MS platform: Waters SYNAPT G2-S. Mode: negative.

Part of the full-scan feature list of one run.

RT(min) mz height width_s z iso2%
11.26 271.228 5.6e3 4 - -
11.26 1084.790 5.0e3 3 - -
11.31 326.270 4.0e3 4 - -
11.38 253.217 2.2e4 7 - -
11.39 473.282 1.8e6 20 1 3
11.39 489.275 1.2e4 19 1 7
11.39 902.572 1.2e4 32 1 -
11.39 457.250 8.6e3 20 1 -
11.39 465.303 4.3e3 34 - -
11.39 283.110 3.9e3 15 1 -
11.39 464.313 3.6e3 4 - -
11.41 303.233 7.0e5 4 1 2
11.41 760.489 2.6e4 14 1 -
11.41 259.243 1.3e4 4 - -
11.43 352.285 4.4e3 4 - -
11.46 329.248 1.7e5 3 1 -
11.53 279.233 1.0e6 4 1 1
11.53 555.382 1.1e4 8 1 7
11.53 578.344 4.8e3 5 1 -
11.53 769.548 3.8e3 5 - -
11.53 846.545 3.6e3 23 1 -
11.63 329.248 2.4e4 4 1 -
11.64 355.264 1.2e4 4 - -
11.68 305.248 5.7e4 4 1 2
11.83 305.248 1.0e4 3 - -
11.84 331.263 1.6e4 4 1 -
11.96 722.510 1.8e4 7 1 16
11.96 357.279 1.5e4 5 1 -
11.96 786.504 9.2e3 7 1 -
11.96 355.157 7.9e3 3 - -
11.96 748.524 7.2e3 10 1 -
11.96 299.259 4.5e3 4 1 -
11.96 762.504 4.3e3 8 - -
11.96 774.540 4.2e3 8 1 26
11.96 714.504 4.1e3 7 - -
11.96 898.542 3.6e3 14 1 20
11.98 766.536 3.2e5 8 1 10
11.98 255.233 2.7e5 3 1 -
11.98 742.536 5.7e4 8 1 10
11.98 746.510 1.2e4 8 1 -
11.98 741.519 3.5e3 8 - -
12.03 281.248 5.2e5 4 1 2
12.03 738.505 9.0e4 9 1 13
12.03 381.173 1.1e4 4 1 -
12.03 868.466 3.6e3 68 - -
12.11 307.264 5.8e3 4 - -
12.23 842.461 4.2e3 40 1 -
12.34 838.429 1.1e4 39 1 -
12.73 283.264 1.1e5 3 1 2
12.73 383.189 1.1e4 3 1 -
12.73 865.498 4.0e3 7 1 -
12.73 409.310 3.5e3 4 1 -
12.74 762.505 2.2e5 6 1 -
12.74 764.518 8.4e4 5 1 -
12.74 309.280 2.2e4 4 1 -
12.74 866.460 1.8e4 66 1 -
12.74 900.557 1.3e4 23 1 22
12.74 864.442 1.2e4 38 1 -
12.74 736.490 5.9e3 6 1 -
12.84 443.246 1.9e4 6 1 15
12.93 926.571 9.9e3 28 1 -
12.96 507.368 4.6e3 4 - -
13.34 407.294 1.6e4 6 1 4
13.39 788.519 5.7e4 10 1 -
13.39 924.556 4.5e4 6 1 -
13.39 141.924 3.3e4 6 1 -
13.39 952.586 2.7e4 5 1 18
13.39 928.587 2.0e4 6 1 18
13.39 251.132 8.6e3 4 - -
13.39 950.570 7.2e3 5 1 -
13.39 168.989 4.8e3 4 - -
13.39 792.546 4.3e3 8 1 -
13.39 295.157 4.3e3 4 - -
13.39 263.131 4.0e3 4 - -
13.39 894.546 3.5e3 6 1 -
13.41 862.429 2.7e5 5 1 19
13.41 888.444 1.3e5 5 1 -
13.41 265.147 1.1e5 4 1 -
13.41 473.281 6.7e4 6 1 4
13.41 890.456 6.5e4 5 1 17
13.41 293.178 4.3e4 5 1 -
13.41 421.225 3.4e4 5 1 -
13.41 866.459 3.0e4 5 1 17
13.41 790.533 2.8e4 10 - -
13.41 279.163 2.3e4 5 - -
13.41 465.303 1.9e4 5 1 -
13.41 865.497 9.9e3 5 1 28
13.41 860.433 9.2e3 5 1 -
13.41 816.444 8.8e3 5 1 19
13.41 309.173 7.8e3 4 - -
13.41 842.459 6.9e3 3 1 -
13.41 307.194 6.9e3 5 - -
13.41 819.515 5.1e3 5 1 17
13.41 850.466 4.8e3 5 1 -
13.41 886.448 3.9e3 5 1 -
13.41 337.204 3.9e3 5 - -
13.42 116.928 6.3e4 5 - -
13.42 216.854 4.6e4 3 - -
13.42 134.895 3.4e4 4 - -
13.42 136.892 1.2e4 3 - -
